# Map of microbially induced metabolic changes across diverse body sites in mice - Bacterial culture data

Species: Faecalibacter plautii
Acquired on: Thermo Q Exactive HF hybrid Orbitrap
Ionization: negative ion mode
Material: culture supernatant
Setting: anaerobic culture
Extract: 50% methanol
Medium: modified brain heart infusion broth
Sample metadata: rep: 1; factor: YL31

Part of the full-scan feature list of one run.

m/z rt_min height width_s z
172.946 4.43 1.9e4 28 -
274.955 4.43 1.9e4 5 -
519.211 4.43 1.8e4 4 -
339.903 4.43 1.7e4 5 -
332.990 4.43 1.5e4 5 -
293.050 4.43 1.5e4 4 -
170.045 4.43 1.4e4 29 -
240.967 4.43 1.4e4 20 -
299.030 4.43 1.4e4 5 -
263.017 4.43 1.4e4 7 -
242.028 4.43 1.3e4 7 -
173.025 4.43 1.2e4 7 -
161.997 4.43 1.2e4 7 -
323.968 4.43 1.2e4 20 -
314.902 4.43 1.1e4 4 -
385.073 4.43 1.1e4 4 -
181.036 4.45 6.3e4 6 -
157.012 4.45 3.0e4 6 -
173.004 4.45 2.8e4 5 -
190.071 4.45 2.3e4 7 -
218.992 4.45 2.2e4 5 -
277.072 4.45 1.6e4 8 -
280.960 4.45 1.4e4 7 -
454.082 4.45 1.3e4 5 -
198.968 4.45 1.1e4 7 -
172.986 4.45 1.1e4 6 -
226.082 4.46 1.9e4 9 -
394.158 4.46 1.6e4 5 -
228.087 4.46 1.2e4 5 -
362.147 4.47 7.3e4 5 1
411.187 4.47 6.2e4 5 1
377.156 4.47 5.8e4 3 1
89.008 4.47 4.7e4 9 -
568.296 4.47 2.9e4 3 -
389.166 4.47 2.9e4 5 -
434.158 4.47 2.1e4 4 -
245.946 4.47 1.5e4 25 -
173.925 4.47 1.3e4 63 -
412.207 4.47 1.3e4 8 -
426.095 4.47 1.3e4 5 -
327.168 4.47 1.1e4 4 -
326.134 4.48 1.1e5 5 1
483.244 4.48 4.6e4 3 1
341.043 4.48 3.1e4 5 -
284.957 4.48 1.7e4 21 -
197.129 4.48 1.4e4 4 -
249.054 4.48 1.3e4 4 -
399.138 4.48 1.2e4 4 -
175.957 4.48 1.1e4 26 -
144.030 4.49 8.1e4 6 -
277.095 4.49 4.1e4 4 -
312.074 4.49 1.5e4 6 -
159.029 4.50 5.6e4 6 -
322.103 4.50 3.1e4 6 1
89.040 4.50 2.8e4 4 -
361.114 4.50 1.8e4 6 -
366.129 4.50 1.7e4 6 -
230.081 4.50 1.2e4 6 -
238.129 4.51 3.7e4 16 -
199.108 4.51 3.3e4 8 -
331.092 4.51 1.4e4 5 -
430.028 4.51 1.2e4 38 -
339.198 4.52 3.9e4 12 -
222.810 4.52 3.9e4 4 -
331.107 4.52 2.9e4 27 -
213.888 4.52 1.9e4 23 -
443.190 4.52 1.9e4 10 -
215.885 4.52 1.4e4 12 -
238.952 4.52 1.1e4 23 -
278.980 4.52 1.1e4 12 -
283.067 4.54 1.1e5 6 1
244.849 4.54 4.6e4 6 -
89.040 4.54 4.6e4 10 -
185.949 4.54 4.6e4 11 -
246.846 4.54 4.3e4 10 -
115.020 4.54 3.7e4 23 -
374.129 4.54 3.0e4 51 -
241.822 4.54 2.9e4 5 -
267.856 4.54 2.8e4 5 -
243.819 4.54 1.7e4 5 -
250.071 4.54 1.6e4 5 -
269.853 4.54 1.6e4 6 -
284.098 4.54 1.5e4 25 -
332.099 4.54 1.5e4 18 -
144.943 4.54 1.3e4 38 -
398.090 4.54 1.1e4 24 -
84.990 4.55 6.5e4 26 -
102.948 4.55 5.7e4 25 -
157.036 4.55 4.3e4 5 -
102.956 4.55 2.4e4 26 -
229.938 4.55 1.3e4 27 -
202.071 4.55 1.1e4 8 -
248.843 4.55 1.1e4 12 -
157.872 4.56 3.3e4 6 -
97.931 4.56 2.4e4 24 -
180.899 4.56 1.5e4 27 -
151.060 4.57 9.5e4 10 -
113.035 4.57 6.1e4 6 -
89.040 4.57 3.2e4 3 -
145.931 4.57 2.7e4 24 -
143.046 4.57 1.8e4 6 -
151.996 4.57 1.2e4 28 -
245.113 4.57 1.1e4 7 -
173.056 4.58 8.9e4 6 1
202.035 4.58 8.3e4 5 1
89.008 4.58 4.0e4 11 -
197.066 4.58 3.0e4 11 -
146.923 4.58 2.0e4 15 -
253.092 4.58 1.5e4 10 -
298.139 4.58 1.4e4 12 -
306.093 4.58 1.4e4 28 -
331.103 4.58 1.4e4 26 -
533.223 4.58 1.3e4 3 -
302.087 4.58 1.2e4 6 -
376.113 4.58 1.1e4 6 -
136.862 4.58 1.1e4 8 -
325.183 4.60 6.3e4 13 1
348.116 4.60 6.1e4 5 1
331.150 4.60 5.0e4 5 1
387.048 4.60 3.4e4 5 -
299.077 4.60 3.3e4 5 -
261.087 4.60 2.5e4 5 -
325.079 4.60 2.3e4 4 -
263.100 4.60 1.8e4 5 -
336.040 4.60 1.3e4 4 -
301.074 4.60 1.2e4 4 -
298.176 4.60 1.2e4 5 -
329.086 4.60 1.1e4 4 -
328.186 4.61 9.4e4 5 1
341.043 4.61 7.0e4 5 1
326.095 4.61 6.2e4 5 -
353.131 4.61 4.9e4 4 -
242.115 4.61 4.7e4 4 -
421.181 4.61 4.6e4 5 1
401.959 4.61 4.5e4 4 -
403.956 4.61 3.9e4 3 1
197.129 4.61 3.7e4 4 -
505.226 4.61 3.2e4 3 1
396.061 4.61 2.5e4 4 -
526.224 4.61 2.5e4 5 -
369.030 4.61 1.8e4 6 -
192.928 4.61 1.7e4 14 -
198.807 4.61 1.6e4 10 -
300.101 4.61 1.6e4 4 -
100.926 4.62 5.5e4 25 -
257.818 4.62 3.0e4 10 -
255.821 4.62 2.8e4 10 -
188.932 4.62 1.8e4 30 -
311.167 4.63 5.1e4 12 -
89.040 4.63 3.9e4 6 -
174.001 4.63 3.1e4 8 -
101.980 4.63 2.5e4 8 -
89.009 4.63 2.0e4 4 -
207.918 4.63 1.7e4 6 -
129.975 4.63 1.6e4 13 -
201.801 4.64 7.7e4 11 -
193.815 4.64 3.8e4 11 -
160.841 4.64 2.7e4 12 -
243.061 4.64 2.5e4 10 -
214.127 4.64 1.4e4 9 -
240.048 4.65 9.5e4 4 -
392.142 4.65 4.6e4 4 -
387.139 4.65 3.2e4 5 -
208.855 4.65 1.4e4 6 -
244.970 4.66 8.3e4 29 -
388.186 4.66 4.7e4 4 -
165.990 4.66 2.4e4 13 -
295.946 4.66 2.4e4 4 -
277.139 4.66 2.3e4 6 -
175.024 4.66 1.7e4 7 -
316.150 4.66 1.2e4 3 -
173.025 4.66 1.1e4 4 -
264.009 4.66 1.1e4 3 -
112.953 4.66 1.0e4 6 -
155.951 4.67 8.5e4 12 -
186.045 4.67 6.0e4 4 -
128.022 4.67 5.2e4 4 -
245.059 4.67 4.7e4 5 -
252.087 4.67 3.9e4 4 -
245.965 4.67 3.4e4 32 -
300.791 4.67 2.5e4 4 -
414.142 4.67 2.5e4 3 -
215.103 4.67 2.4e4 6 -
294.129 4.67 2.3e4 8 -
285.144 4.67 2.3e4 6 -
185.092 4.67 2.1e4 6 -
280.102 4.67 2.0e4 7 -
262.038 4.67 1.5e4 5 -
435.153 4.67 1.4e4 4 -
153.868 4.67 1.4e4 14 -
289.879 4.67 1.2e4 2 -
242.012 4.68 4.7e4 4 -
321.173 4.68 3.7e4 4 -
121.029 4.68 3.5e4 13 -
501.200 4.68 3.2e4 5 -
328.983 4.68 2.8e4 7 -
343.124 4.68 2.4e4 5 -
517.228 4.68 2.3e4 3 -
345.126 4.68 2.1e4 5 -
297.151 4.68 1.9e4 8 -
127.648 4.68 1.9e4 4 -
412.020 4.68 1.8e4 6 -
139.006 4.68 1.7e4 7 -
233.929 4.68 1.7e4 12 -
243.930 4.68 1.5e4 9 -
374.101 4.68 1.5e4 3 -
358.124 4.68 1.4e4 10 -
182.009 4.68 1.4e4 14 -
360.176 4.69 8.2e4 8 1
699.375 4.69 6.7e4 5 1
512.208 4.69 5.4e4 6 -
472.268 4.69 5.3e4 8 -
382.046 4.69 4.5e4 5 -
295.090 4.69 4.5e4 6 -
287.123 4.69 3.9e4 6 -
600.307 4.69 3.8e4 5 -
266.983 4.69 2.9e4 8 -
600.268 4.69 2.9e4 4 -
157.871 4.69 2.8e4 11 -
93.045 4.69 2.7e4 9 -
357.142 4.69 2.5e4 5 -
166.008 4.69 2.4e4 5 -
334.101 4.69 2.3e4 6 -
419.155 4.69 1.9e4 5 -
124.954 4.69 1.9e4 15 -
511.087 4.69 1.8e4 5 -
420.142 4.69 1.7e4 8 -
229.958 4.69 1.7e4 8 -
322.025 4.69 1.7e4 4 -
63.992 4.69 1.6e4 17 -
249.077 4.69 1.4e4 8 -
161.913 4.69 1.3e4 11 -
263.079 4.70 9.9e4 5 -
232.931 4.70 9.1e4 10 -
477.194 4.70 8.4e4 4 1
228.100 4.70 6.8e4 5 -
355.014 4.70 6.8e4 5 -
191.030 4.70 4.7e4 8 -
189.040 4.70 3.7e4 5 -
245.061 4.70 3.4e4 7 -
188.941 4.70 2.6e4 8 -
227.936 4.70 2.6e4 7 -
459.244 4.70 2.3e4 5 -
127.654 4.70 2.1e4 8 -
328.054 4.70 2.0e4 5 -
128.417 4.70 2.0e4 5 -
128.386 4.70 1.8e4 8 -
368.030 4.70 1.8e4 5 -
82.029 4.70 1.5e4 9 -
129.936 4.70 1.2e4 11 -
82.954 4.70 1.2e4 5 -
540.109 4.70 1.1e4 5 -
591.062 4.70 1.1e4 7 -
394.100 4.71 4.7e4 5 -
456.210 4.71 2.8e4 4 -
96.960 4.71 2.8e4 15 -
456.069 4.71 2.6e4 6 -
307.059 4.71 2.3e4 5 -
317.134 4.71 1.9e4 5 -
296.036 4.71 1.8e4 10 -
169.958 4.71 1.8e4 5 -
265.146 4.71 1.8e4 3 -
443.176 4.71 1.7e4 6 -
269.939 4.71 1.6e4 8 -
638.174 4.71 1.4e4 2 -
130.050 4.71 1.2e4 5 -
100.040 4.72 6.0e4 6 -
229.936 4.72 3.7e4 10 -
246.933 4.72 2.5e4 8 -
390.868 4.72 2.2e4 13 -
199.977 4.72 2.0e4 31 -
174.040 4.72 1.8e4 12 -
218.066 4.72 1.6e4 12 -
258.074 4.72 1.5e4 6 -
154.998 4.72 1.4e4 5 -
128.025 4.73 6.7e4 4 -
228.960 4.73 5.9e4 9 -
128.047 4.73 5.6e4 2 -
130.041 4.73 5.6e4 9 -
128.042 4.73 5.2e4 5 -
293.141 4.73 5.0e4 7 -
164.011 4.73 4.6e4 8 -
539.106 4.73 4.6e4 5 -
375.129 4.73 3.9e4 3 -
317.116 4.73 3.4e4 5 -
127.648 4.73 3.3e4 5 -
128.423 4.73 3.0e4 8 -
246.087 4.73 3.0e4 3 -
505.192 4.73 2.9e4 4 -
127.684 4.73 2.2e4 5 -
225.965 4.73 2.2e4 7 -
329.041 4.73 2.1e4 6 -
98.949 4.73 2.0e4 8 -
269.962 4.73 1.9e4 11 -
328.028 4.73 1.9e4 6 -
529.150 4.73 1.8e4 6 -
131.042 4.73 1.8e4 10 -
564.164 4.73 1.7e4 10 -
151.947 4.73 1.5e4 10 -
351.999 4.73 1.5e4 9 -
273.108 4.73 1.4e4 10 -
231.076 4.73 1.3e4 2 -
124.987 4.73 1.3e4 13 -
264.082 4.73 1.3e4 4 -
229.915 4.73 1.1e4 58 -
473.059 4.73 1.1e4 4 -
171.077 4.73 1.1e4 5 -
213.123 4.74 9.5e4 12 -
406.124 4.74 6.6e4 4 -
129.041 4.74 4.9e4 8 -
310.996 4.74 4.7e4 11 -
414.143 4.74 3.4e4 10 -
442.038 4.74 2.3e4 9 -
318.998 4.74 2.2e4 10 -
118.926 4.74 2.2e4 88 -
88.988 4.74 2.1e4 8 -
283.978 4.74 1.9e4 8 -
285.061 4.74 1.9e4 7 -
602.280 4.74 1.7e4 3 -
340.077 4.74 1.7e4 3 -
315.988 4.74 1.5e4 11 -
336.949 4.74 1.4e4 16 -
317.868 4.74 1.1e4 4 -
191.972 4.74 1.1e4 12 -
128.047 4.75 6.2e4 6 -
430.082 4.75 5.1e4 10 -
373.991 4.75 3.2e4 10 -
411.223 4.75 3.1e4 8 -
227.066 4.75 2.7e4 2 -
503.212 4.75 2.5e4 4 -
249.054 4.75 1.7e4 4 -
364.036 4.75 1.7e4 10 -
415.136 4.75 1.5e4 12 -
442.171 4.75 1.3e4 3 -
214.071 4.75 1.3e4 12 -
183.969 4.75 1.2e4 16 -
386.056 4.75 1.1e4 8 -
128.044 4.76 4.7e4 6 -
85.999 4.76 3.4e4 19 -
305.113 4.76 2.9e4 4 -
216.035 4.76 2.8e4 4 -
263.088 4.76 2.8e4 4 -
124.991 4.76 2.5e4 6 -
455.249 4.76 2.0e4 4 -
59.996 4.76 1.5e4 9 -
157.930 4.76 1.4e4 11 -
232.081 4.76 1.3e4 10 -
244.949 4.76 1.2e4 14 -
240.967 4.76 1.2e4 8 -
374.170 4.77 6.9e4 4 -
344.108 4.77 5.0e4 13 -
423.223 4.77 4.5e4 5 1
197.025 4.77 4.3e4 12 -
312.996 4.77 4.0e4 10 -
228.986 4.77 3.5e4 14 -
85.012 4.77 2.9e4 13 -
396.012 4.77 2.0e4 12 -
551.212 4.77 1.6e4 4 -
296.082 4.77 1.5e4 11 -
201.967 4.77 1.3e4 13 -
197.042 4.77 1.1e4 2 -
372.158 4.78 7.0e4 4 -
422.170 4.78 5.4e4 4 -
260.113 4.78 4.3e4 11 -
651.328 4.78 2.7e4 5 1
129.019 4.78 2.6e4 3 -
271.985 4.78 2.6e4 14 -
227.053 4.78 2.1e4 9 -
290.954 4.78 2.0e4 12 -
210.957 4.78 1.5e4 11 -
135.044 4.78 1.5e4 4 -
446.056 4.78 1.5e4 8 -
138.019 4.78 1.4e4 37 -
127.685 4.78 1.3e4 5 -
202.957 4.78 1.0e4 20 -
273.964 4.79 8.1e4 18 -
256.118 4.79 6.9e4 11 1
190.071 4.79 6.3e4 6 -
235.032 4.79 6.0e4 17 -
292.870 4.79 6.0e4 20 -
276.076 4.79 5.8e4 8 -
265.110 4.79 5.2e4 4 -
297.078 4.79 4.5e4 13 -
187.990 4.79 3.8e4 12 -
334.998 4.79 3.7e4 9 1
229.959 4.79 3.6e4 17 -
358.080 4.79 2.9e4 5 -
245.113 4.79 2.9e4 5 -
309.094 4.79 2.7e4 6 -
346.972 4.79 2.5e4 12 -
424.030 4.79 2.5e4 6 -
125.024 4.79 2.4e4 12 -
347.046 4.79 2.3e4 8 -
248.921 4.79 2.2e4 11 -
332.004 4.79 2.0e4 8 -
421.181 4.79 2.0e4 6 -
314.992 4.79 2.0e4 11 -
120.038 4.79 1.7e4 9 -
312.975 4.79 1.6e4 14 -
393.186 4.79 1.6e4 6 -
